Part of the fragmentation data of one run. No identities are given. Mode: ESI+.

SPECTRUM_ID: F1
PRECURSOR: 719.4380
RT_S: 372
mass/charge abundance
370.1975    1000
257.1128    869
455.2504    830
631.4155    656
201.1595    308
353.2183    230
632.4210    220
371.2024    213
456.2516    199
409.2802    153
342.2022    128
271.1296    118
270.1448    117
268.1660    113
258.1156    112
384.2126    106
324.2282    104
383.2314    86
469.2690    82
410.2839    70
128.0716    65
354.2221    56
202.1609    54
215.1759    53
369.2122    48
633.4196    47
356.1804    44
211.1443    43
END

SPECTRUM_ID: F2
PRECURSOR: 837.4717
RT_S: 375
mass/charge abundance
271.1260    1000
384.2087    867
469.2615    480
369.2086    158
272.1279    154
385.2129    151
284.1571    126
356.2136    125
142.0853    117
470.2645    107
257.1104    94
370.1967    90
328.1826    49
266.1501    48
455.2455    42
102.0551    31
END

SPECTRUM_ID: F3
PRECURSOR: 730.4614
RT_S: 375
mass/charge abundance
271.1287    1000
384.2129    937
469.2658    784
409.2802    625
369.2128    592
324.2281    367
215.1754    331
284.1597    206
470.2686    203
385.2159    189
370.2050    182
692.4349    163
410.2845    154
272.1321    147
356.2188    138
257.1133    122
455.2512    117
142.0867    113
211.1439    109
325.2319    86
693.4384    69
383.2294    68
341.2198    49
579.3491    46
328.1858    43
216.1776    40
266.1493    39
623.4507    37
END

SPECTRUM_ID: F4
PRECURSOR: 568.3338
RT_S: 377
mass/charge abundance
271.1279    1000
142.0864    285
384.2112    231
272.1311    127
102.0565    123
114.0908    99
215.1384    79
356.2176    70
243.1349    68
257.1130    59
385.2137    46
270.1441    43
END

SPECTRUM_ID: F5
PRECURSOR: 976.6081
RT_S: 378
mass/charge abundance
483.2789    1000
384.2122    693
568.3344    546
271.1276    437
409.2788    370
353.2173    323
761.4899    230
484.2812    226
324.2260    212
370.1988    169
482.2960    166
268.1655    164
569.3375    135
385.2149    132
567.3449    129
270.1437    125
369.2094    121
383.2299    118
410.2798    113
762.4967    106
469.2645    94
272.1311    93
354.2186    88
325.2274    87
356.2143    83
257.1108    78
676.4495    77
142.0875    66
END

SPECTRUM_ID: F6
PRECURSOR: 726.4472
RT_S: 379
mass/charge abundance
469.2636    1000
384.2108    958
271.1277    946
631.4124    916
632.4164    346
201.1596    276
470.2666    257
385.2145    206
353.2174    194
370.1957    153
455.2487    147
356.2169    130
272.1317    121
142.0865    109
645.4268    94
215.1748    75
633.4208    69
409.2783    67
268.1646    65
471.2693    59
257.1133    51
328.1859    50
646.4305    41
324.2250    39
354.2213    39
371.1980    35
456.2529    33
202.1618    31
END

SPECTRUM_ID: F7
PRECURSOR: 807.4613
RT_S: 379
mass/charge abundance
370.1952    1000
271.1277    906
455.2489    506
257.1116    367
268.1648    205
353.2184    186
371.1984    165
342.2006    139
142.0870    129
272.1308    111
356.1786    107
456.2507    86
169.0963    63
269.1710    51
441.2339    45
258.1131    42
256.1279    41
354.2245    38
128.0706    36
102.0584    36
314.1685    36
END

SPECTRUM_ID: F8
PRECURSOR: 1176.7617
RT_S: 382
mass/charge abundance
554.3175    1000
469.2646    472
555.3209    325
409.2799    191
370.1968    166
470.2675    124
962.5916    86
568.3348    60
963.5978    57
556.3234    53
410.2837    51
257.1134    47
324.2280    40
371.1998    33
END

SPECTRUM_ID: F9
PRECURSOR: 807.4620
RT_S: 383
mass/charge abundance
257.1133    1000
370.1972    919
455.2505    544
268.1649    189
371.2005    182
342.2031    179
353.2176    144
456.2532    123
258.1163    110
128.0713    79
169.0971    56
343.2054    38
354.2219    37
END

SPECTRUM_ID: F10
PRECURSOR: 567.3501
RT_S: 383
mass/charge abundance
270.1480    1000
142.0882    215
101.0737    172
271.1494    172
383.2337    162
242.1529    120
114.0937    103
214.1597    92
256.1332    78
197.1306    42
384.2339    41
341.2202    40
564.6568    38
END

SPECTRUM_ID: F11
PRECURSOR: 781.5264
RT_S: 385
mass/charge abundance
781.5344    1000
184.0741    165
133.0851    10
185.0825    9
213.1224    7
177.1133    7
326.2114    6
319.2270    5
END

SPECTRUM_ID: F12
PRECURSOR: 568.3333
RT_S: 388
mass/charge abundance
271.1285    1000
142.0864    251
384.2129    244
102.0567    132
272.1310    131
114.0924    90
243.1331    78
215.1389    64
356.2119    48
385.2143    46
296.1970    42
483.2821    35
256.1286    30
END

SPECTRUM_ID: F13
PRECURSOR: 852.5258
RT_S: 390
mass/charge abundance
626.4217    1000
440.2494    785
355.1968    599
381.2480    533
653.3604    514
627.4240    352
612.4039    348
296.1957    332
809.4522    329
256.1292    271
509.3056    268
454.2649    257
724.3948    244
441.2509    209
426.2693    192
654.3651    162
667.3765    162
568.3064    137
650.4240    134
639.3798    123
613.4081    120
356.2014    108
382.2520    104
810.4523    98
565.3678    95
725.4006    94
510.3113    83
455.2646    83
END

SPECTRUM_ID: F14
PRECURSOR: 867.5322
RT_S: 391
mass/charge abundance
626.4231    1000
454.2651    898
355.1971    573
667.3781    497
627.4250    382
381.2489    300
823.4680    281
256.1286    246
455.2680    223
296.1960    188
738.4161    187
668.3812    181
509.3061    177
440.2496    155
442.2647    135
824.4714    130
582.3246    107
356.2004    104
612.4080    95
666.4206    94
655.3782    91
382.2506    80
628.4282    79
739.4192    72
681.3940    64
581.3685    59
510.3098    57
327.2024    56
END

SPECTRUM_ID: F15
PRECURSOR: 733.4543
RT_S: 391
mass/charge abundance
271.1275    1000
384.2113    923
469.2631    783
645.4288    722
215.1746    415
646.4302    301
470.2643    252
385.2150    208
370.1945    185
257.1139    182
455.2482    174
353.2174    144
356.2171    135
272.1318    127
142.0863    117
324.2259    69
216.1777    60
647.4378    57
409.2766    55
268.1630    50
386.2164    45
328.1868    44
282.1780    44
367.2341    43
184.0725    41
270.1451    41
102.0555    40
456.2499    40
END

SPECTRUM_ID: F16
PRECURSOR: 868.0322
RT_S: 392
mass/charge abundance
440.2482    1000
454.2633    945
626.4208    944
355.1957    889
667.3753    825
627.4165    550
381.2475    513
256.1283    425
442.2620    344
823.4676    324
296.1947    302
640.4374    299
455.2664    291
668.3760    288
738.4133    281
612.4052    217
509.3047    206
653.3600    200
356.1999    199
441.2503    195
568.3062    180
681.3901    167
510.2947    156
666.4160    154
824.4733    149
395.2650    138
369.2093    136
641.4403    135
END

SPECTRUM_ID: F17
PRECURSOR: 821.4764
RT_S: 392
mass/charge abundance
271.1287    1000
384.2119    751
469.2639    439
268.1646    170
385.2155    162
257.1123    157
272.1318    153
353.2148    147
356.2163    121
142.0870    114
370.1998    98
470.2687    78
169.0969    49
354.2220    41
386.2254    37
215.1385    33
328.1833    31
455.2507    30
END

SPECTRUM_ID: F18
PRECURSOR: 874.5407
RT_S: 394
mass/charge abundance
454.2673    1000
626.4251    895
681.3955    551
355.1986    489
627.4287    315
455.2700    273
381.2516    251
837.4857    228
682.3960    193
256.1301    182
509.3082    157
582.3277    150
296.1987    150
752.4343    143
669.3941    116
442.2673    104
648.4092    98
356.1993    94
838.4877    94
666.4189    89
628.4307    67
822.5109    67
753.4356    63
369.2150    60
382.2538    58
327.2047    58
634.3904    57
737.4550    55
END

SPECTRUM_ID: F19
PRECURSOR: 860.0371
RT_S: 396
mass/charge abundance
626.4252    1000
440.2503    738
667.3804    655
355.1992    545
381.2501    470
454.2654    448
627.4263    401
668.3798    294
296.1982    275
823.4701    269
256.1302    267
426.2713    232
509.3094    230
738.4213    225
441.2542    183
824.4765    145
356.1989    138
650.4276    128
382.2533    120
455.2688    116
568.3137    106
628.4284    91
806.5159    81
739.4194    79
565.3679    78
341.2196    68
228.1334    66
612.4103    66
END

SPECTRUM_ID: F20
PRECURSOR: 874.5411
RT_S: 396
mass/charge abundance
454.2643    1000
626.4217    710
355.1980    622
681.3912    409
256.1280    303
381.2494    280
627.4254    262
648.4048    216
296.1976    208
455.2691    208
667.3784    181
509.3112    172
837.4854    166
442.2679    166
440.2503    141
649.4058    136
582.3274    122
682.3967    115
356.2015    113
669.3953    103
752.4323    101
468.2812    96
369.2107    94
666.4172    90
823.4633    90
327.1997    68
838.4882    68
738.4143    65
END

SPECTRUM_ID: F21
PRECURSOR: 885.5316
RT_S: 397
mass/charge abundance
454.2641    1000
648.4062    856
355.1974    599
681.3967    387
649.4057    345
544.3550    317
882.0184    289
455.2689    284
256.1299    282
296.1948    223
682.3942    223
377.3235    207
468.2819    202
752.4314    176
229.1548    174
369.2127    171
837.4889    162
440.2474    161
882.4982    150
175.1113    149
838.4716    145
667.3684    142
134.0452    137
881.5250    137
246.1811    129
381.2488    117
297.1964    117
582.3276    114
END

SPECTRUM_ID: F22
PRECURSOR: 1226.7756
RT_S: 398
mass/charge abundance
1226.7766   1000
455.2543    11
469.2631    8
821.4688    7
END

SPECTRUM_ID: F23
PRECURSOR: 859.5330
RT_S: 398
mass/charge abundance
626.4238    1000
454.2658    938
355.1986    666
667.3780    448
381.2496    443
256.1290    406
823.4712    306
627.4274    304
296.1955    235
668.3806    224
509.3068    222
455.2688    215
738.4154    203
426.2726    185
356.2004    160
639.3854    159
824.4714    151
440.2479    130
382.2504    114
650.4290    112
582.3246    106
510.3130    87
565.3684    84
628.4338    79
297.1999    70
327.2026    68
211.1468    67
441.2473    60
END

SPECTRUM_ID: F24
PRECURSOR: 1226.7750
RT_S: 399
mass/charge abundance
1226.7778   1000
544.3554    36
469.2688    30
566.3459    19
455.2547    17
468.2796    17
134.0469    16
470.2704    15
684.4503    15
545.3625    15
393.3123    14
257.1269    14
378.3189    14
588.3075    13
685.4348    12
136.0750    12
514.3159    11
226.1190    11
686.2951    10
821.4761    10
370.1910    10
626.4146    9
258.1147    9
367.2330    9
187.1414    9
688.3666    9
903.3901    9
175.1129    9
END

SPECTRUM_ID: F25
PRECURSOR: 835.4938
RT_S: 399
mass/charge abundance
271.1277    1000
384.2120    723
469.2638    442
282.1808    199
385.2142    180
272.1294    138
356.2172    125
367.2318    112
102.0561    110
142.0869    103
470.2664    75
169.0981    60
483.2839    56
328.1898    54
398.2302    54
243.1355    46
368.2312    37
357.2188    31
END

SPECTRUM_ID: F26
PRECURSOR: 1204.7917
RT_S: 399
mass/charge abundance
582.3489    1000
497.2953    445
583.3552    301
409.2784    229
384.2122    138
498.2960    104
991.6204    93
568.3376    75
990.6387    73
584.3652    71
271.1309    68
385.2137    65
410.2879    64
312.2293    60
483.2824    56
569.3408    56
377.3236    43
544.3652    39
567.3518    38
581.3677    32
398.2369    32
END

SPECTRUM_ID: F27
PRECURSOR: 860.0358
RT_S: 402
mass/charge abundance
454.2653    1000
626.4241    838
667.3774    517
381.2472    501
369.2151    424
296.1965    417
823.4666    322
627.4206    298
426.2675    213
455.2686    203
509.3046    197
668.3745    193
738.4150    188
270.1434    180
382.2496    137
612.4102    134
440.2462    129
355.1990    122
370.2115    118
824.4620    111
650.4260    103
582.3266    102
256.1260    100
628.4274    94
608.4088    91
283.0206    91
199.1074    87
681.3892    85
END

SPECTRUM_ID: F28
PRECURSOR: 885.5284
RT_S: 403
mass/charge abundance
648.4053    1000
454.2657    695
681.3910    591
369.2119    526
649.4099    340
455.2695    248
752.4311    202
270.1454    197
837.4836    186
682.3974    183
296.1931    180
370.2158    135
468.2838    127
626.4205    114
838.4854    104
582.3167    101
531.2890    97
355.1971    85
229.1558    82
627.4219    79
381.2459    74
667.3977    69
634.3810    67
454.2117    66
271.1472    65
456.2745    61
256.1275    61
650.4163    60
END

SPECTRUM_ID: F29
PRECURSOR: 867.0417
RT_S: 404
mass/charge abundance
454.2642    1000
355.1974    716
626.4239    613
681.3970    485
381.2492    391
296.1950    326
455.2694    314
256.1321    298
627.4268    295
837.4878    203
582.3217    186
752.4307    158
682.4010    153
426.2736    149
369.2152    147
356.1971    146
509.3030    117
468.2831    99
753.4431    91
228.1349    91
634.3763    88
341.2225    84
653.3881    80
650.4268    79
823.4910    76
382.2483    74
483.2985    74
440.2484    72
END

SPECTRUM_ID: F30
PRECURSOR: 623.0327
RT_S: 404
mass/charge abundance
623.0295    1000
540.0035    941
477.9879    317
558.0146    297
393.9676    187
475.9911    186
455.9861    183
415.9715    146
413.9728    107
541.0095    97
331.9539    90
351.9580    86
289.9418    58
324.2282    56
457.9814    56
211.1444    51
478.9860    50
353.9552    38
291.9387    37
333.9504    37
END

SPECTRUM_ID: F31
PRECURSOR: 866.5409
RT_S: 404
mass/charge abundance
626.4203    1000
454.2638    905
355.1966    663
483.3068    650
256.1282    541
681.3933    508
296.1925    498
381.2486    494
468.2860    458
455.2643    425
369.2125    403
667.3750    388
509.3176    323
440.2521    321
382.2505    313
627.4167    261
682.3849    256
426.2708    246
565.3657    232
837.4879    231
510.2999    212
736.3772    199
554.3385    196
752.4474    194
735.3943    184
270.1471    155
582.3308    155
752.4169    155
END

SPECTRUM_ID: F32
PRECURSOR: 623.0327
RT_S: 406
mass/charge abundance
540.0059    1000
623.0323    983
477.9888    383
558.0157    342
393.9688    229
475.9928    216
455.9857    200
415.9728    167
413.9768    140
541.0058    109
331.9521    107
457.9832    70
351.9573    70
211.1437    53
289.9418    52
324.2288    50
353.9551    47
296.1949    46
395.9666    43
287.9484    38
373.9633    37
478.9912    37
559.0142    36
END

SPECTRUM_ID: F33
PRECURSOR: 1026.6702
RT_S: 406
mass/charge abundance
368.2542    1000
467.3228    748
524.3436    650
340.2579    331
390.2455    302
255.1714    257
637.4277    257
369.2556    254
270.2165    247
525.3442    197
468.3230    196
560.3508    163
503.3297    108
213.1996    98
638.4333    64
341.2576    56
391.2482    48
286.2331    46
439.3274    45
328.2503    44
561.3518    43
526.3438    43
736.5254    42
504.3332    41
369.2177    40
659.4216    38
256.1724    36
288.2298    36
END

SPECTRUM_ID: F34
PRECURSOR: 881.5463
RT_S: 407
mass/charge abundance
468.2809    1000
626.4192    650
369.2132    444
695.4082    387
454.2660    358
256.1293    328
627.4318    295
381.2493    268
648.4074    265
681.3927    263
469.2836    251
355.1954    239
442.2679    196
296.1981    191
509.3026    190
640.4405    183
596.3403    162
696.4055    161
383.2332    143
851.5111    142
270.1435    139
669.3913    135
440.2534    121
667.3766    117
766.4409    106
370.2109    89
455.2701    88
666.4161    85
END

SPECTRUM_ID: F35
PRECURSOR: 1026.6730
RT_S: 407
mass/charge abundance
368.2575    1000
467.3199    793
524.3503    763
525.3414    379
468.3295    313
340.2556    304
255.1715    291
390.2478    291
270.2140    228
560.3505    215
637.4297    160
270.1871    121
341.2611    111
736.5350    102
454.3535    100
341.2225    94
369.2519    94
271.2301    93
561.3404    90
213.1968    89
288.2217    88
503.3293    87
638.4324    86
324.2198    81
118.1225    77
228.1726    77
158.1482    76
439.3228    69
END

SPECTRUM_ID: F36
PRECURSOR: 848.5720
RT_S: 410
mass/charge abundance
848.5737    1000
602.4233    254
184.0743    169
603.4216    101
788.5610    92
221.0781    61
509.2813    43
580.4474    43
510.2811    39
789.5550    36
245.1168    35
247.1393    31
451.2856    31
353.2043    31
604.4274    31
281.1456    30
602.3314    28
263.1234    28
245.2336    27
790.5481    27
573.3820    27
102.0712    26
217.0857    26
285.1420    25
255.1675    24
367.2443    24
184.0462    24
303.1116    23
END

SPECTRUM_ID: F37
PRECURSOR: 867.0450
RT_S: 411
mass/charge abundance
454.2648    1000
626.4237    845
369.2122    733
381.2509    697
681.3982    651
270.1446    425
509.3095    399
627.4324    388
296.1996    317
426.2689    308
468.2881    255
682.3967    251
582.3394    219
409.2811    218
752.4342    215
370.2143    210
382.2522    210
455.2691    202
650.4232    192
838.4812    185
551.2621    179
256.1287    177
456.2791    159
667.3899    153
184.0745    149
554.3367    144
271.1400    143
552.2630    140
END

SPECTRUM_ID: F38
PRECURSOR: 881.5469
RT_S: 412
mass/charge abundance
468.2823    1000
626.4246    693
369.2112    596
695.4062    438
469.2832    276
381.2515    270
627.4294    225
270.1450    187
509.3047    159
696.4103    158
296.1959    158
851.5042    144
370.2161    126
669.3968    99
766.4453    99
442.2651    93
666.4208    89
470.2860    88
271.1482    85
852.5094    80
596.3347    72
454.2690    69
382.2492    67
581.3689    60
822.5217    58
510.3126    51
853.5132    50
767.4530    47
END

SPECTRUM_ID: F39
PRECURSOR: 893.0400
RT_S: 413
mass/charge abundance
468.2768    1000
648.3990    661
369.2097    423
270.1424    384
695.4097    304
851.4918    185
696.4104    176
296.1921    169
469.2833    152
681.3893    127
682.4180    125
370.2135    117
381.2507    109
649.4280    106
454.2685    104
228.1660    103
852.5037    101
310.2113    100
596.3453    93
467.3267    87
246.1786    86
437.1892    76
531.2901    75
626.4294    75
199.1116    73
229.1537    73
890.5605    71
271.1606    68
END

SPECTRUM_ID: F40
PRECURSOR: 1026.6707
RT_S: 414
mass/charge abundance
368.2542    1000
467.3246    908
524.3446    609
340.2583    285
468.3253    271
270.2197    261
255.1701    250
525.3488    222
369.2578    206
503.3314    183
390.2491    173
560.3552    149
637.4218    147
213.1956    133
270.1780    89
439.3245    83
341.2651    81
100.1148    78
391.2505    72
561.3572    64
284.3307    64
638.4401    63
504.3388    52
286.2374    52
736.5295    51
128.1102    45
214.1992    43
456.3529    41
END

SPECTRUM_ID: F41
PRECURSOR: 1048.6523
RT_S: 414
mass/charge abundance
1048.6495   1000
1004.6603   519
1005.6633   208
284.3245    167
554.3169    134
1006.6650   118
1046.7052   107
944.6456    95
281.1383    89
409.2634    87
945.6698    85
351.2614    84
1046.6283   80
410.3098    77
195.1129    75
368.2498    75
293.1267    69
945.6347    65
1001.1874   65
758.4997    63
1044.0811   63
178.0092    62
217.1374    62
232.0586    62
405.1489    62
555.3241    61
226.1229    60
185.1220    59
END

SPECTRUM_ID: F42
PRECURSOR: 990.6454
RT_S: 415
mass/charge abundance
990.6469    1000
988.6431    61
744.5032    53
377.3186    33
413.1787    33
487.2370    31
930.6165    29
217.0970    28
191.1070    27
201.1230    26
551.2516    25
229.0740    24
215.1283    24
262.0620    23
378.3294    22
136.0535    21
284.3321    21
470.1914    21
502.1553    21
355.2214    20
597.0972    20
678.3466    20
211.0517    20
215.0983    20
428.0940    20
932.6188    20
271.1285    19
281.8429    19
END

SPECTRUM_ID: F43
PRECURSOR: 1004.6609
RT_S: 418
mass/charge abundance
1004.6666   1000
1002.6451   231
758.5135    110
759.5309    94
760.5303    55
756.4984    41
227.1143    40
139.1062    39
184.0696    36
440.2444    33
483.3584    33
379.1872    32
613.3704    32
250.1217    31
166.0869    29
453.3182    29
234.2200    28
637.4329    28
852.4915    28
354.2243    27
545.3069    27
493.2693    27
149.1053    27
267.1638    26
299.3578    26
372.2767    26
625.3440    26
1001.9175   26
END

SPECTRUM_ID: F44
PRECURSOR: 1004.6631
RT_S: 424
mass/charge abundance
1004.6652   1000
758.5175    91
759.5173    43
944.6374    39
531.2833    37
1002.6500   26
945.6328    26
519.2585    25
497.2803    23
520.2686    11
355.1971    10
756.4967    9
946.6671    8
532.2719    8
419.2388    6
947.6661    6
545.3114    5
546.3218    5
END

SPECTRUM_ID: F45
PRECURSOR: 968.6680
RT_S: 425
mass/charge abundance
510.3310    1000
368.2557    971
453.3091    913
340.2605    369
511.3344    271
369.2585    246
623.4190    240
454.3120    228
255.1714    179
346.2584    173
270.2191    160
341.2644    103
497.2843    100
213.1986    84
722.5217    81
624.4207    81
516.3694    80
256.1716    70
459.3454    60
455.3153    48
512.3335    46
723.5266    43
347.2635    40
268.2287    40
286.2436    35
328.2489    34
425.3154    33
370.2611    31
END

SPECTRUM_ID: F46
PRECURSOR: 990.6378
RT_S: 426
mass/charge abundance
744.5088    1000
519.2684    546
745.4980    395
930.6454    237
931.6443    168
988.6476    155
520.2772    118
746.5129    101
988.5775    89
377.3249    81
595.0807    75
340.2670    69
744.4164    67
END

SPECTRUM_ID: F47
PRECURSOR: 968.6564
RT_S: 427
mass/charge abundance
510.3321    1000
453.3097    879
368.2561    773
511.3340    348
354.2400    322
623.4106    264
270.2192    250
454.3134    220
369.2556    209
255.1716    191
340.2619    147
497.2824    140
213.1956    115
346.2692    113
347.2601    93
512.3369    84
624.4214    79
519.2662    79
516.3706    75
355.2611    72
455.3055    72
520.2766    69
286.2384    67
438.3317    67
370.2474    63
370.2819    63
498.2820    59
341.2535    54
END

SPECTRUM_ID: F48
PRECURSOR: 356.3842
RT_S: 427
mass/charge abundance
338.3798    1000
296.3313    337
356.3883    216
339.3805    202
297.3343    84
354.3751    80
100.1146    74
258.1708    39
END

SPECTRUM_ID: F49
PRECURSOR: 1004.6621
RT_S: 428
mass/charge abundance
1002.6672   1000
1004.6599   601
756.5005    127
756.5417    108
757.5278    96
758.5604    78
498.2829    63
529.3838    53
495.2946    53
161.1523    49
1002.9229   49
440.3035    48
527.4274    48
191.1584    47
218.0774    47
410.0992    47
151.0770    46
518.3823    46
229.1632    45
378.3244    45
378.3538    45
201.0760    45
215.1661    45
294.2263    44
801.4944    44
313.2715    42
473.2130    42
138.1300    42
END

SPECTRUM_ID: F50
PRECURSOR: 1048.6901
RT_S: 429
mass/charge abundance
1048.6910   1000
758.5225    95
257.1103    54
558.3766    54
358.2045    53
554.3286    47
456.2832    43
143.1005    42
229.1562    40
245.1233    40
251.1901    40
135.1223    39
391.2088    38
146.0845    38
683.3893    37
177.0922    36
203.0663    36
370.2056    36
780.5306    36
774.5349    36
102.0624    35
370.2763    35
759.5319    34
832.4574    34
271.1244    33
281.1260    33
356.1462    33
466.2460    33
END

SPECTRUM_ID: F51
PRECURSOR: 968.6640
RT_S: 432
mass/charge abundance
368.2529    1000
453.3067    877
510.3284    750
340.2580    260
511.3291    259
270.2169    240
454.3102    212
255.1699    204
623.4140    192
369.2559    179
346.2567    117
213.1953    107
722.5154    99
377.3210    97
256.1681    76
341.2591    73
286.2365    70
624.4136    67
459.3387    57
516.3705    51
355.2704    47
512.3347    45
271.2228    41
517.3701    37
328.2454    35
231.2042    32
438.3317    32
455.3116    32
END

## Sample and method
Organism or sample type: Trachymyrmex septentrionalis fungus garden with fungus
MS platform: maXis
Study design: Fungus gardens of the ant Trachymyrmex septentrionalis colonized with the fungal strain JKS1884 were deconstructed into many sub-samples and extracted for metabolomics. The design maps chemistry across fungus garden pieces, with ants, blanks and standards as controls.
This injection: method: C18 reverse phase, ESI positive, maXis Q-TOF; strain: JKS1884; extract: dichloromethane-methanol 2:1; material: fungus garden
Title: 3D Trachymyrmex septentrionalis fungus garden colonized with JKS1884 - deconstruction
